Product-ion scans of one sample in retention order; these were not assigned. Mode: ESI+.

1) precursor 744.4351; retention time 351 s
744.431:100 561.344:2 502.315:2 351.201:2 427.183:1 501.302:1 741.424:1 626.825:1 741.492:1 625.257:1 742.444:1 389.220:1 742.103:1 147.119:1 654.317:1 226.966:1 495.898:1 740.425:1 490.868:1 562.340:1 709.330:1 492.278:1 395.201:1 344.161:1 686.334:1 179.106:1 685.672:1 341.210:1

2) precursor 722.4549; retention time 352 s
470.299:100 244.133:51 471.301:38 216.137:18 245.136:12 472.303:11 366.239:10 131.046:10 253.154:7 365.156:6 243.791:6 395.981:5 471.099:5 133.978:5 210.145:5 130.070:5 629.739:5 473.317:5 88.981:5 217.135:5 483.180:5 468.537:5 405.267:4 707.381:4 115.863:4 470.240:4 478.110:4 624.133:4

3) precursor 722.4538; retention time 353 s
470.300:100 471.301:43 244.134:36 216.137:20 472.308:8 253.158:7 131.050:6 357.218:6 366.240:5 434.163:5 210.152:5 675.869:4 561.669:4 677.365:4 527.686:4 245.134:3 585.120:3 205.112:3 362.003:3 662.314:3 682.274:3 193.243:3 639.773:3 720.400:3 473.313:3 249.171:3 367.240:3 375.262:3

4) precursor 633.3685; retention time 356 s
633.364:100 544.325:6 631.439:5 623.303:5 321.116:5 488.194:5 613.378:4 394.330:4 439.250:4 467.018:4 517.803:4 572.222:4 258.148:4 287.163:4 295.006:4 534.189:4 469.322:4 158.971:4 346.125:4 346.903:4 391.182:4 606.489:4 149.098:4 362.929:4 420.219:4 435.168:4 247.212:4 259.159:4

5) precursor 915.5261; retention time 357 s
915.516:100 467.196:6 494.277:6 849.405:6 307.158:6 595.900:6 846.803:6 565.415:5 288.921:5 370.910:5 440.281:5 710.763:5 277.160:5 789.849:5 789.997:5 600.749:5 752.905:5 806.685:5 381.114:5 769.140:5 831.599:5 225.162:5 801.183:5 867.382:5 485.195:4 356.292:4 431.187:4 536.985:4

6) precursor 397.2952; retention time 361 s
397.292:100 321.237:10 327.931:10 387.195:10 244.214:9 177.114:9 277.011:8 394.355:8 353.982:8 394.320:8 121.066:7 321.205:7 380.306:7 395.182:7 391.736:7 230.158:7 247.124:7 381.304:7 320.264:5

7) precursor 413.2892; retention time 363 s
413.287:100 351.190:12 333.661:11 142.944:10 411.224:10 337.237:9 338.136:8 366.885:8 295.680:8 393.196:8 151.112:8 396.287:8 201.124:8 374.040:8 105.074:7 109.103:7 162.919:7 163.109:7 217.103:7 161.135:7 358.154:7 397.337:7 411.281:7 371.173:5

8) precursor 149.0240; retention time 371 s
149.023:100 121.032:15 134.093:7 146.983:7 105.951:6 102.929:6 133.960:6 147.090:6

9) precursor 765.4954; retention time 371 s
513.344:100 287.175:76 514.346:58 765.496:43 288.180:27 231.188:24 259.179:21 323.227:15 148.118:15 253.152:15 515.349:11 232.190:10 400.263:10 278.105:9 426.127:9 156.110:9 324.237:9 210.148:8 482.320:8 361.231:8 220.932:8 570.419:8 134.098:8 443.498:8 244.102:7 486.377:7 149.113:7 478.255:7

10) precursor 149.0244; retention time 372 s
149.023:100 121.029:12 135.107:6 130.011:6 100.020:6 133.078:5 123.965:5 134.100:5 107.056:5 67.958:4 132.066:4 105.036:4 124.973:4 132.955:4 147.087:3

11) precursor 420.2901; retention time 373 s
420.287:100 239.148:9 151.100:6 308.247:6 195.129:6 217.082:5 379.934:5 337.117:5 384.712:5 256.223:4 390.205:4 110.103:4 133.086:4 266.958:4 282.909:4 305.971:4 339.071:4 381.095:4 395.170:4 148.955:4 301.136:4 240.154:4 161.133:4 167.107:4 338.902:4 350.206:4 376.296:4 404.290:4

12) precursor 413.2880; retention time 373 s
413.287:100 301.141:14 411.090:13 302.150:13 217.082:10 353.930:10 338.906:10 129.089:9 111.082:8 411.259:8 307.183:8 382.117:8 313.222:7 313.268:7 348.154:7 363.204:7 386.178:7 284.881:7 341.134:7 346.225:7 347.745:7 231.065:7 238.173:7 179.036:7 181.120:7 382.265:7 141.082:6 169.189:6

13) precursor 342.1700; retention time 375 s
301.140:100 302.145:23 303.142:7 250.962:7 253.865:6 226.022:6 287.058:6 200.104:5 339.203:5 146.001:5 231.946:5 317.172:5 163.028:4 295.184:4 183.959:4

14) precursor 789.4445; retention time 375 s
789.441:100 662.343:16 512.324:10 509.239:9 676.356:6 420.278:6 515.238:6 515.889:5 774.968:5 296.204:5 439.876:5 371.244:5 218.154:5 301.147:5 423.002:5 547.160:5 787.463:5 663.346:5 128.037:4 598.333:4 662.917:4 723.415:4 164.074:4 219.081:4 513.306:4 589.837:4 641.566:4 436.206:4

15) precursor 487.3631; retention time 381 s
487.360:100 485.345:40 177.122:5 480.708:4 325.183:4 293.177:4 214.921:4 484.297:4 364.822:4 396.734:4 442.195:4 271.327:4 383.172:4 342.185:4 107.050:4 158.902:4 194.929:4 420.272:3 427.212:3 485.283:3 158.962:3 211.049:3 231.116:3 296.882:3 350.903:3 485.778:3 130.020:3 424.190:3

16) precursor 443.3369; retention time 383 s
443.335:100 441.319:37 315.184:2 291.228:1 177.111:1

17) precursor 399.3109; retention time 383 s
399.308:100 397.292:42 319.260:2 258.881:2 397.241:2 264.149:2 263.125:2 352.127:2 271.153:2 137.057:2 351.720:2 135.091:2 397.774:2 119.049:2 207.098:2 303.284:2 319.224:2 227.131:2 298.142:2 333.661:2 337.208:2 368.167:2 121.077:2 313.204:2 348.127:2 214.912:2 326.207:2 199.074:2

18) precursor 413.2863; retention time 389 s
413.284:100 271.153:26 397.292:21 379.170:9 396.290:9 328.093:8 121.066:8 313.049:7 371.109:7 411.335:7 350.054:7 300.080:7 357.051:7 193.127:7 369.275:7 388.736:7 246.065:7 156.100:7 260.134:7 352.385:7 205.058:6 210.125:6 336.189:6 336.258:6 344.875:6 259.938:6 398.294:6 390.220:6

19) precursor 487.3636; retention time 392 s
487.361:100 485.343:19 359.269:1 459.688:1 285.180:1 485.231:1 177.111:1 444.883:1 445.286:1 471.319:1 153.056:1 202.108:1 262.135:1 406.170:1 408.242:1 485.774:1 194.835:1 114.034:1 346.118:1 200.958:1 253.909:1 361.216:1 380.229:1 438.871:1 484.297:1 259.111:1 337.142:1 392.962:1

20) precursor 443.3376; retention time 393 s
443.336:100 441.319:22

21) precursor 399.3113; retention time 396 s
399.309:100 397.292:21

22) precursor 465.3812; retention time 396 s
463.303:100 283.173:43 177.113:35 133.088:22 284.176:12 463.240:10 443.670:9 240.159:8 463.737:8 310.154:8 102.062:8 127.039:7 145.101:7 375.192:7 332.085:7 219.063:7 463.202:7 226.906:7 376.369:7 416.912:7 397.742:6 277.114:6 341.170:6 161.113:6 221.139:6 301.174:6 404.674:6 147.076:6

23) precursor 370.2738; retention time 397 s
370.272:100 185.097:8 199.114:7 173.129:7 327.195:7 126.010:6 156.139:6 145.100:6 190.077:6 129.066:6 296.790:6 291.224:6 301.181:6 337.124:6 159.118:5 293.245:5 270.305:5 197.158:5 294.070:5 305.142:5 324.329:5 162.975:5 350.272:4 368.227:4

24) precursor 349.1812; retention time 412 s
309.203:100 310.206:24 349.178:17 168.897:6 302.090:6 259.031:6 199.173:5 111.015:5 311.205:5 228.934:5 111.120:5 333.327:5 310.888:5 136.053:5 241.089:5 302.166:5 131.091:4 301.195:4 240.863:4 230.074:4 305.038:4 347.126:4 212.083:4

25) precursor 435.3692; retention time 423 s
421.352:100 239.149:81 422.355:23 322.272:22 177.113:14 195.122:14 221.133:12 227.230:12 432.283:10 435.369:10 323.270:10 340.909:9 111.120:9 213.008:9 133.082:8 148.009:8 183.211:8 277.969:7 322.890:7 199.159:7 285.243:7 333.298:7 432.775:7 271.264:6 211.058:6 338.181:6 178.111:6 433.256:6

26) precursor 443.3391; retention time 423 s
443.335:100

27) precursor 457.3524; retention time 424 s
457.348:100 455.336:11 450.284:8 185.092:7 227.237:6 413.287:6 283.195:6 415.275:6 287.206:6 212.094:6 309.205:6 377.164:6 395.870:6 214.916:6 325.140:6 386.772:5 399.705:5 439.220:5 342.167:5 301.201:5 243.999:5 262.947:5 345.227:5 418.682:5 327.224:4

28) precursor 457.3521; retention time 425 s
457.348:100 345.177:8 383.308:7 455.334:7 389.250:7 239.164:7 401.135:7 454.246:7 245.091:7 361.344:7 363.780:7 371.213:6 257.180:6 223.129:6 289.125:6 436.360:6 455.179:6 403.186:6 455.269:6 313.990:6 420.259:6 416.973:6 429.663:5 449.807:5 341.284:5 351.164:5 414.263:5 415.317:5

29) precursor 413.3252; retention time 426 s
413.323:100 133.090:11 196.899:10 373.167:10 232.926:10 145.103:9 243.959:9 250.130:9 284.172:8 411.384:8 291.051:7 225.102:7 371.171:7 383.324:7 411.310:7

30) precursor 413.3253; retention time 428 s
413.322:100 265.085:7 411.297:6 411.340:6 165.157:6 253.199:6 363.436:6 290.895:6 277.187:5 243.008:5 316.854:5 372.161:5 371.164:5

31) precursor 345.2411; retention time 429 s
345.240:100 343.219:10 299.185:9 230.956:6 192.947:6 325.043:6 343.132:6 265.905:6 275.169:5 119.083:5 325.187:5 225.891:5 240.082:5 334.200:5 342.985:5 286.317:5 211.064:5 327.211:4 278.896:4 343.181:4 251.047:4 267.296:4 342.263:4 240.238:4

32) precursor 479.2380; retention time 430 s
465.378:100 283.175:94 133.085:39 284.176:17 466.378:17 177.113:16 462.363:14 440.172:13 479.232:13 229.148:13 321.123:11 341.229:11 315.124:10 441.200:10 477.270:10 471.229:10 221.132:10 345.352:10 406.181:9 135.079:9 477.327:9 437.875:9 265.160:9 369.356:9 141.163:8 160.109:8 195.116:8 205.985:8

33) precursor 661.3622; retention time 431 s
661.354:100 345.237:10 509.292:10 168.075:9 221.145:8 319.228:8 124.127:8 243.142:8 642.474:7 203.031:7 323.126:7 265.101:7 495.286:7 500.215:7 565.098:7 659.014:7 414.741:7 479.875:7 503.380:7 133.100:7 392.311:6 657.028:6 113.131:6 566.287:6 621.074:6 658.315:6 541.383:6 542.401:5

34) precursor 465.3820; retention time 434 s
283.174:100 133.086:75 465.378:39 177.113:31 284.179:19 183.211:17 195.122:14 462.284:14 463.275:13 432.238:11 388.838:10 263.115:10 424.781:10 100.121:10 138.874:10 404.239:10 271.258:9 384.877:9 128.148:9 135.101:9 383.311:9 396.307:9 463.204:9 384.319:9 177.989:9 399.315:9 315.291:9 179.116:8

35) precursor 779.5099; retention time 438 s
527.360:100 528.362:46 301.191:13 414.273:10 273.195:7 366.238:6 529.371:6 323.234:5 415.280:4 112.112:3 253.154:3 302.191:3 387.269:3 530.381:2 210.148:2 531.250:2 776.527:2

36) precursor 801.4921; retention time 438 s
801.487:100 799.476:15 388.221:11 276.197:10 624.870:10 226.953:9 405.219:9 478.311:9 473.288:8 490.246:8 605.647:8 437.146:8 770.775:8 712.435:8 371.167:7 598.775:7 689.128:7 469.175:7 640.378:7 799.691:7 534.907:7 634.117:7 734.711:7 695.417:5

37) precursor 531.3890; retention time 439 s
531.386:100 529.270:27 480.499:11 425.203:11 449.324:9 153.111:9 175.114:8 317.212:8 490.220:7 473.003:7 442.837:7 426.324:7 255.132:6 416.856:6 435.280:6 529.390:6 299.154:6 366.992:6 391.070:6 456.272:6 528.363:6 394.897:6 201.859:6 453.267:6 305.159:6 373.145:6

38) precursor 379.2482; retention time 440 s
379.246:100 133.087:11 377.323:9 195.121:8 377.285:8 319.225:7 182.946:5 183.215:5 320.243:5 196.126:4 330.886:4 145.096:4 184.219:4 335.908:4 366.238:4 132.969:4 177.108:4 253.165:4 134.103:4 147.120:4 265.140:4 377.699:4 293.719:4 302.244:4 377.213:4 301.138:4 309.213:4 261.890:3

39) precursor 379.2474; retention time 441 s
379.245:100 195.118:10 373.131:7 341.178:7 145.022:6 270.240:6 155.087:6 178.895:6 261.221:6 206.097:6 319.218:6 158.963:5 187.088:5 301.150:5 181.970:5 359.233:5 99.118:5 309.202:5 278.292:5 372.176:5 344.203:5

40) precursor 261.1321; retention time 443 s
261.131:100 258.278:41 163.112:8 241.942:8 152.990:7 171.056:7 259.281:7 161.097:7 180.991:7 183.077:7 199.066:7 219.930:6 259.113:6 127.111:6 189.976:6 176.973:6 250.152:6 105.066:6 162.967:6 158.965:5 183.962:5 118.037:5 221.092:5 223.213:5 249.146:5 144.842:5 222.013:5 173.139:5

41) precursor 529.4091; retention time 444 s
309.218:100 529.406:50 527.351:49 327.938:41 409.332:40 341.140:32 520.191:31 173.074:31 392.306:29 130.036:28 222.158:28 373.213:28 405.219:28 236.127:28 321.936:28 425.194:28 328.244:27 105.066:27 471.198:27 284.172:26 177.142:25 269.115:25 379.173:25 518.173:24 217.135:24 460.003:24 526.423:24 310.228:23

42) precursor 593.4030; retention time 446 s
593.401:100 591.405:17 155.062:13 184.110:11 156.077:10 589.378:10 127.039:9 367.140:9 510.743:9 173.129:9 443.313:9 245.101:9 387.391:9 577.231:9 477.871:9 578.470:9 107.966:8 259.124:8 308.142:8 516.797:8 522.814:8 354.322:8 514.393:8 241.027:8 140.068:8 260.246:8 304.148:8 334.731:8

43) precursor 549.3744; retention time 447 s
549.374:100 471.371:33 309.216:16 472.373:15 546.339:12 466.102:11 379.941:11 508.282:11 359.255:10 443.155:10 119.092:9 263.131:9 547.235:9 183.056:9 507.271:9 123.082:9 158.963:8 228.188:8 546.415:8 259.111:8 520.492:8 139.066:8 526.978:8 197.080:8 204.938:8 283.200:8 503.720:8 200.095:8

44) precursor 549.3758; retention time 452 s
549.374:100 471.368:75 472.369:16 195.135:12 547.260:9 171.054:8 515.496:8 259.115:8 269.275:7 288.919:7 505.325:7 237.876:7 254.179:7 295.229:7 104.999:7 341.214:7 481.826:7 115.964:7 290.169:7 403.155:7 422.360:7 429.131:7 485.292:7 105.066:7 185.011:7 208.145:7 547.221:7 252.149:6

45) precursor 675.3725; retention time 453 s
675.369:100 671.385:8 548.856:7 673.417:7 605.279:7 626.427:7 265.192:6 133.084:6 282.903:6 252.133:6 271.100:6 370.926:6 472.899:6 475.386:6 553.838:6 445.092:6 468.925:6 491.379:6 311.263:6 175.083:5 313.282:5 392.875:5 525.321:5 371.159:5 445.849:5 379.924:5 623.469:5 158.973:5

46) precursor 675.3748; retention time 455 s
675.373:100 595.404:12 555.428:9 583.325:8 371.180:8 132.987:8 245.070:7 605.196:7 252.880:7 547.281:7 133.987:6 540.385:6 556.445:6 656.554:6 606.499:6 203.017:6 627.484:6 251.110:6 617.825:6 521.714:6 575.235:6 673.466:6 617.444:5 387.105:5 464.758:5 557.460:5 563.307:5 672.374:5

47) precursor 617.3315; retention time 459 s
617.329:100 497.378:7 615.347:7 615.420:7 210.148:6 451.248:6 274.190:6 614.415:5 157.101:5 285.275:5 342.252:5 227.008:5 614.919:5 543.303:5 277.101:5 537.286:5 570.933:5 152.075:4 538.376:4 411.938:4 217.194:4 615.299:4 424.912:4 435.002:4 480.839:4 504.368:4 162.110:4 529.375:4

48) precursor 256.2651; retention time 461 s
256.263:100 205.086:5 211.139:5 205.121:5 224.135:5 240.199:5 227.146:5 184.973:4 183.021:4 167.145:4 165.157:4 173.902:4 227.101:4 102.093:4 95.106:4 106.068:4 125.093:4 197.080:4 245.225:4 133.049:4 154.861:4 205.015:4 209.177:4 169.008:3 215.888:3

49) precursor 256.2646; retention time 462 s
256.263:100 214.011:4 165.910:4 239.728:4 163.158:4 199.027:4 178.933:4 192.089:4 97.104:4 111.114:3 140.915:3 215.152:3 213.060:3 120.996:3 185.127:3 232.926:3 184.970:3 202.884:3 133.044:3 205.192:3 237.159:3 210.971:3 219.205:3 170.014:3 189.099:3 205.240:3

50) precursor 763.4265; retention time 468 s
763.426:100 602.444:18 226.950:13 352.258:12 659.478:12 619.335:11 350.088:11 584.914:10 718.798:10 164.110:10 173.092:10 199.148:9 746.334:9 439.322:9 353.118:9 424.897:8 560.877:8 668.687:8 145.096:8 270.980:8 285.953:8 315.287:8 602.351:8 658.117:8 692.089:8 738.531:8 760.456:8 220.932:8

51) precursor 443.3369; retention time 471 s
443.335:100 441.258:22 289.180:14 165.088:13 310.137:12 441.778:12 199.145:11 232.926:11 381.359:11 428.332:11 393.206:11 399.264:11 397.206:10 317.038:10 390.217:10 441.340:10 286.121:10 263.975:10 330.846:10 203.993:9 440.318:9 295.259:9 331.267:9 284.880:9 212.947:8 334.243:8 360.864:8 372.898:8

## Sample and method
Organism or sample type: Cyanobacteria
Acquired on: maXis
Preparation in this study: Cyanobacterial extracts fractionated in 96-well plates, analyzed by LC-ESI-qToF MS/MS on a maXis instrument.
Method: LC-ESI-qToF MS/MS, maXis
Dataset: Cyanobacteria
Accession: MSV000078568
